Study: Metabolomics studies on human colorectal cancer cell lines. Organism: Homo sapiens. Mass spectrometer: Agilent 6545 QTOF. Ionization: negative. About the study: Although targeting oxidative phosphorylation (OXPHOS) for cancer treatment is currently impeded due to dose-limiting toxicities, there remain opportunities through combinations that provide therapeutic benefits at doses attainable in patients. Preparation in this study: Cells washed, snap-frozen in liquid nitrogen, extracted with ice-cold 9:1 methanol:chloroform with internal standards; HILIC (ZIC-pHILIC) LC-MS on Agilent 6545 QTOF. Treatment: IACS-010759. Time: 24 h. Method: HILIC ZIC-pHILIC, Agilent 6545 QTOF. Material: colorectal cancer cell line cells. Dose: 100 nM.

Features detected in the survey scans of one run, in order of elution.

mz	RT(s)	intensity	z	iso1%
189.033	1346	2.5e3	-	-
281.003	1346	2.4e3	-	-
352.098	1347	6.3e3	-	-
195.906	1347	2.2e3	-	-
156.960	1348	4.3e3	-	-
100.946	1348	2.3e3	-	-
188.956	1349	2.7e3	-	-
139.014	1349	2.4e3	-	-
416.089	1350	3.3e3	-	-
89.000	1350	2.6e3	-	-
195.908	1350	2.2e3	-	-
138.986	1350	6.4e3	-	-
115.921	1350	6.1e3	-	-
257.929	1350	2.5e3	-	-
111.005	1350	2.2e3	-	-
197.975	1350	2.2e3	-	-
234.924	1351	6.3e3	-	-
144.061	1351	2.2e3	-	-
78.978	1352	3.0e3	-	-
373.083	1353	2.4e3	-	-
156.947	1354	1.0e4	-	-
380.976	1354	2.3e3	-	-
257.925	1354	2.2e3	-	-
170.999	1354	2.7e3	-	-
311.168	1355	2.3e3	-	-
122.968	1356	5.9e3	-	-
394.998	1356	2.4e3	-	-
238.979	1357	3.0e3	-	-
494.994	1358	2.2e3	-	-
120.053	1359	4.9e3	-	-
313.951	1359	3.2e3	-	-
293.175	1360	2.7e3	-	-
188.035	1360	4.1e3	-	-
100.999	1360	2.1e3	-	-
326.034	1361	2.6e3	-	-
239.158	1361	2.4e3	-	-
336.898	1362	3.6e3	-	-
88.988	1363	3.9e3	-	-
234.940	1363	3.8e3	-	-
325.184	1363	2.6e3	-	-
272.903	1363	2.1e3	-	-
287.953	1364	3.1e3	-	-
189.031	1364	2.4e3	-	-
259.922	1364	2.1e3	-	-
310.922	1365	3.8e3	-	-
337.925	1365	2.3e3	-	-
132.923	1365	3.2e3	-	-
188.998	1365	2.8e3	-	-
352.859	1365	2.3e3	-	-
288.969	1366	6.0e3	-	-
214.914	1367	3.6e3	-	-
293.891	1367	4.3e3	-	-
313.952	1367	3.7e3	-	-
139.001	1367	3.3e3	-	-
133.014	1369	3.5e3	-	-
417.096	1369	9.2e3	1	28
197.958	1369	4.0e3	-	-
238.996	1370	2.3e3	-	-
233.942	1371	5.8e3	-	-
234.924	1371	8.6e3	-	-
144.045	1371	3.5e3	-	-
214.932	1373	2.1e3	-	-
310.923	1374	4.2e3	-	-
188.052	1375	2.3e3	-	-
128.035	1375	2.2e3	-	-
416.088	1375	3.9e3	-	-
313.952	1377	4.1e3	-	-
147.029	1377	2.6e3	-	-
137.951	1378	2.1e3	-	-
155.962	1379	7.1e3	-	-
237.143	1379	4.1e3	-	-
444.997	1379	2.3e3	-	-
326.031	1380	3.1e3	-	-
394.998	1380	2.6e3	-	-
352.098	1381	5.5e3	-	-
196.921	1381	2.3e3	-	-
289.950	1382	2.2e3	-	-
239.158	1383	2.6e3	-	-
312.900	1383	2.5e3	-	-
435.106	1383	2.3e3	-	-
292.911	1385	8.8e3	-	-
188.939	1386	5.9e3	-	-
366.926	1386	2.9e3	-	-
370.869	1386	2.9e3	-	-
188.956	1388	2.5e3	-	-
310.922	1389	4.5e3	-	-
391.908	1389	3.5e3	-	-
258.940	1390	4.7e3	-	-
350.870	1390	2.2e3	-	-
310.902	1390	8.8e3	-	-
231.005	1390	2.2e3	-	-
122.983	1391	2.9e3	-	-
234.941	1392	4.2e3	-	-
137.987	1393	3.1e3	-	-
245.918	1394	2.1e3	-	-
255.233	1394	2.3e3	-	-
418.099	1395	2.5e3	-	-
233.924	1396	9.5e3	-	-
120.053	1396	5.3e3	-	-
391.911	1396	2.7e3	-	-
196.921	1396	2.3e3	-	-
78.977	1397	3.0e3	-	-
210.990	1397	2.5e3	-	-
337.905	1398	3.5e3	-	-
336.898	1400	4.3e3	-	-
352.859	1400	2.2e3	-	-
165.018	1401	2.4e3	-	-
352.098	1402	5.5e3	1	23
603.989	1402	2.5e3	-	-
312.900	1402	2.1e3	-	-
156.945	1403	8.3e3	-	-
234.941	1403	4.0e3	-	-
313.931	1404	7.6e3	-	-
156.959	1404	5.1e3	-	-
137.936	1404	3.6e3	-	-
228.932	1404	3.5e3	-	-
370.869	1404	2.9e3	-	-
394.998	1404	2.1e3	-	-
189.035	1405	2.3e3	-	-
139.014	1405	2.1e3	-	-
313.952	1406	4.0e3	-	-
294.899	1408	3.9e3	-	-
189.032	1408	2.4e3	-	-
223.170	1408	2.7e3	-	-
228.950	1408	2.1e3	-	-
156.946	1409	8.7e3	-	-
350.866	1409	3.2e3	-	-
139.012	1410	2.2e3	-	-
96.991	1411	5.1e3	-	-
233.943	1411	4.8e3	-	-
267.159	1412	2.2e3	-	-
238.127	1413	2.3e3	-	-
406.926	1413	2.2e3	-	-
189.031	1414	2.2e3	-	-
334.895	1414	2.1e3	-	-
417.096	1415	8.2e3	-	-
350.882	1416	2.7e3	-	-
164.984	1418	4.2e3	-	-
156.960	1419	5.1e3	-	-
311.902	1421	2.9e3	-	-
603.986	1421	2.3e3	-	-
234.925	1421	6.4e3	-	-
120.053	1422	5.2e3	-	-
370.870	1422	2.6e3	-	-
353.080	1423	2.5e3	-	-
373.083	1424	2.2e3	-	-
100.934	1425	4.2e3	-	-
352.860	1427	3.4e3	-	-
197.905	1428	2.3e3	-	-
115.934	1429	3.3e3	-	-
302.928	1429	2.1e3	-	-
310.923	1430	3.7e3	-	-
234.942	1430	3.0e3	-	-
259.922	1430	2.2e3	-	-
418.099	1432	2.4e3	-	-
326.031	1433	2.9e3	-	-
199.954	1433	2.2e3	-	-
234.923	1434	5.3e3	-	-
178.903	1434	3.1e3	-	-
352.860	1436	3.6e3	-	-
270.889	1437	4.3e3	-	-
118.941	1438	3.5e3	-	-
257.925	1438	2.7e3	-	-
156.948	1439	6.9e3	-	-
120.053	1439	4.4e3	-	-
197.908	1440	2.6e3	-	-
350.881	1442	5.4e3	-	-
428.838	1442	2.8e3	-	-
435.107	1443	2.5e3	-	-
416.091	1443	2.5e3	-	-
234.926	1444	4.6e3	-	-
159.908	1445	4.8e3	-	-
273.903	1446	7.6e3	-	-
351.861	1446	3.7e3	-	-
293.895	1446	2.4e3	-	-
156.960	1447	4.3e3	-	-
114.948	1447	3.8e3	-	-
1116.906	1447	2.2e3	-	-
417.096	1448	7.5e3	-	-
352.098	1448	2.6e3	-	-
274.883	1448	9.7e3	-	-
114.934	1448	8.3e3	-	-
156.946	1450	7.1e3	-	-
197.905	1450	3.3e3	-	-
117.942	1452	8.7e3	-	-
406.925	1452	3.7e3	-	-
120.053	1452	4.8e3	-	-
1037.929	1452	4.1e3	-	-
418.098	1453	2.3e3	-	-
1115.906	1454	4.9e3	-	-
174.901	1455	2.6e3	-	-
177.912	1456	3.9e3	-	-
192.927	1458	9.7e3	-	-
118.930	1458	4.9e3	-	-
270.908	1458	2.3e3	-	-
78.978	1459	2.4e3	-	-
178.910	1459	3.3e3	-	-
159.892	1461	8.8e3	-	-
350.881	1461	5.5e3	-	-
273.903	1462	8.2e3	-	-
352.857	1463	2.7e3	-	-
197.907	1464	3.2e3	-	-
198.971	1465	6.9e3	-	-
178.894	1466	3.5e3	-	-
603.986	1467	2.1e3	-	-
238.978	1467	3.4e3	-	-
257.925	1469	2.4e3	-	-
352.858	1471	2.6e3	-	-
418.099	1471	2.4e3	-	-
373.082	1471	2.2e3	-	-
352.866	1473	2.2e3	-	-
112.937	1476	7.0e3	-	-
112.951	1476	3.8e3	-	-
352.097	1477	2.3e3	-	-
233.020	1479	4.1e3	-	-
350.883	1479	3.8e3	-	-
241.965	1479	2.8e3	-	-
409.899	1479	2.1e3	-	-
139.001	1480	2.2e3	-	-
189.032	1482	3.3e3	-	-
177.912	1482	2.5e3	-	-
376.858	1484	2.2e3	-	-
326.033	1485	3.4e3	-	-
239.158	1485	3.3e3	-	-
411.089	1485	3.1e3	-	-
235.007	1485	2.2e3	-	-
178.893	1485	2.2e3	-	-
257.924	1485	2.2e3	-	-
198.954	1486	1.0e4	-	-
198.968	1486	7.5e3	1	17
137.987	1486	2.5e3	-	-
242.980	1487	2.5e3	-	-
466.892	1487	2.3e3	-	-
350.881	1489	2.7e3	-	-
178.910	1489	2.3e3	-	-
292.900	1490	4.6e3	-	-
409.924	1491	2.2e3	-	-
302.929	1491	2.1e3	-	-
418.076	1492	5.0e3	1	25
177.912	1492	2.2e3	-	-
96.979	1493	5.8e3	-	-
388.914	1493	5.5e3	-	-
258.941	1496	3.5e3	-	-
96.990	1496	3.3e3	-	-
238.127	1496	2.2e3	-	-
232.929	1496	7.5e3	-	-
436.110	1496	3.9e3	-	-
78.971	1496	2.8e3	-	-
116.982	1498	2.1e3	-	-
486.902	1500	4.7e3	-	-
603.986	1500	2.3e3	-	-
257.927	1500	2.1e3	-	-
174.956	1500	3.2e3	-	-
436.110	1505	3.7e3	-	-
273.903	1505	3.3e3	-	-
326.032	1507	3.2e3	-	-
391.092	1507	2.4e3	-	-
250.966	1507	3.2e3	-	-
417.095	1508	9.1e3	-	-
145.098	1508	4.9e3	-	-
120.988	1509	4.4e3	-	-
373.086	1509	2.2e3	-	-
249.992	1510	7.2e3	-	-
120.973	1511	5.1e3	-	-
232.930	1511	6.8e3	-	-
466.892	1512	3.5e3	1	42
145.113	1513	2.9e3	-	-
469.944	1514	2.7e3	-	-
249.994	1515	7.1e3	-	-
373.083	1515	2.4e3	-	-
603.986	1516	2.1e3	-	-
198.960	1517	9.2e3	-	-
436.109	1517	3.8e3	-	-
156.945	1517	2.1e3	-	-
165.037	1518	2.4e3	-	-
344.062	1519	2.7e3	-	-
198.954	1521	9.3e3	-	-
432.897	1522	2.1e3	-	-
197.973	1523	2.1e3	-	-
335.040	1523	2.5e3	-	-
174.959	1523	2.3e3	-	-
197.964	1525	2.5e3	-	-
326.035	1526	3.2e3	-	-
342.024	1526	2.9e3	-	-
410.896	1527	2.7e3	-	-
254.919	1527	2.1e3	-	-
78.978	1527	2.1e3	-	-
249.993	1528	6.7e3	-	-
426.078	1529	2.6e3	-	-
268.993	1529	2.1e3	-	-
466.893	1530	4.2e3	-	-
258.940	1531	4.1e3	-	-
603.986	1531	2.3e3	-	-
418.098	1532	2.7e3	-	-
156.945	1532	2.1e3	-	-
326.030	1532	3.5e3	-	-
485.902	1534	8.3e3	-	-
329.945	1535	2.3e3	-	-
87.009	1536	2.1e3	-	-
198.960	1538	9.6e3	-	-
511.879	1539	2.2e3	-	-
273.884	1541	5.1e3	-	-
232.930	1542	7.0e3	-	-
273.904	1542	2.6e3	-	-
198.968	1543	7.3e3	-	-
466.892	1543	4.9e3	-	-
197.958	1544	3.2e3	-	-
111.009	1544	2.8e3	-	-
370.886	1544	2.1e3	-	-
314.886	1545	2.6e3	-	-
196.905	1546	5.9e3	-	-
329.924	1547	4.4e3	-	-
418.099	1548	2.6e3	-	-
310.934	1548	3.1e3	1	24
250.947	1549	6.2e3	-	-
191.037	1549	5.1e3	-	-
330.923	1549	4.1e3	-	-
376.857	1549	2.3e3	-	-
432.897	1550	2.6e3	-	-
242.979	1550	2.5e3	-	-
486.901	1551	7.7e3	-	-
329.945	1553	2.4e3	-	-
257.925	1553	2.3e3	-	-
512.873	1553	2.4e3	-	-
198.954	1554	8.8e3	-	-
390.911	1555	2.3e3	-	-
370.884	1555	2.5e3	-	-
253.018	1557	6.6e3	-	-
252.998	1557	5.8e3	1	18
189.035	1557	2.1e3	-	-
198.960	1558	9.7e3	-	-
652.083	1559	2.3e3	-	-
487.878	1562	3.6e3	-	-
78.972	1563	2.6e3	-	-
198.969	1564	7.2e3	-	-
335.042	1565	2.2e3	-	-
96.960	1566	8.2e3	-	-
96.990	1567	3.4e3	-	-
344.062	1567	2.9e3	-	-
173.973	1567	2.2e3	-	-
173.104	1569	4.1e3	-	-
389.913	1569	2.7e3	-	-
418.099	1571	2.4e3	-	-
173.120	1572	2.1e3	-	-
640.860	1573	2.5e3	-	-
509.878	1575	2.5e3	-	-
274.892	1576	5.3e3	-	-
589.878	1576	2.6e3	-	-
329.945	1576	2.4e3	-	-
330.943	1576	2.2e3	-	-
78.978	1576	2.1e3	-	-
268.009	1577	3.2e3	-	-
466.893	1578	6.2e3	-	-
373.082	1578	2.9e3	-	-
198.960	1580	8.9e3	-	-
232.929	1580	8.4e3	-	-
335.038	1580	2.8e3	-	-
196.910	1580	3.0e3	-	-
174.955	1580	2.6e3	-	-
589.852	1581	4.7e3	-	-
492.863	1582	2.9e3	-	-
510.876	1582	8.6e3	1	33
196.906	1583	3.0e3	-	-
189.034	1584	2.5e3	-	-
249.994	1585	3.9e3	-	-
330.944	1585	2.6e3	-	-
198.969	1586	7.5e3	-	-
411.112	1586	3.7e3	-	-
590.851	1586	3.7e3	-	-
544.870	1586	2.6e3	-	-
587.855	1586	3.0e3	-	-
197.973	1587	2.1e3	-	-
165.037	1588	3.5e3	-	-
196.910	1588	2.8e3	-	-
273.887	1588	2.3e3	-	-
666.829	1589	5.0e3	-	-
467.892	1589	2.3e3	-	-
232.942	1590	5.3e3	-	-
570.841	1591	3.7e3	-	-
389.914	1591	3.2e3	-	-
250.966	1591	2.5e3	-	-
590.876	1592	2.1e3	-	-
376.029	1593	2.1e3	-	-
390.911	1594	2.3e3	-	-
588.878	1594	5.6e3	-	-
189.032	1594	3.8e3	-	-
335.042	1596	3.1e3	-	-
546.843	1596	2.2e3	-	-
344.062	1596	3.4e3	-	-
370.882	1599	3.4e3	-	-
606.862	1599	2.2e3	-	-
326.036	1599	2.9e3	-	-
198.959	1600	9.8e3	-	-
163.988	1600	2.2e3	-	-
416.088	1602	2.8e3	-	-
544.872	1603	2.6e3	-	-
667.828	1604	2.4e3	-	-
389.913	1605	3.2e3	-	-
418.098	1605	3.0e3	-	-
409.922	1606	3.9e3	-	-
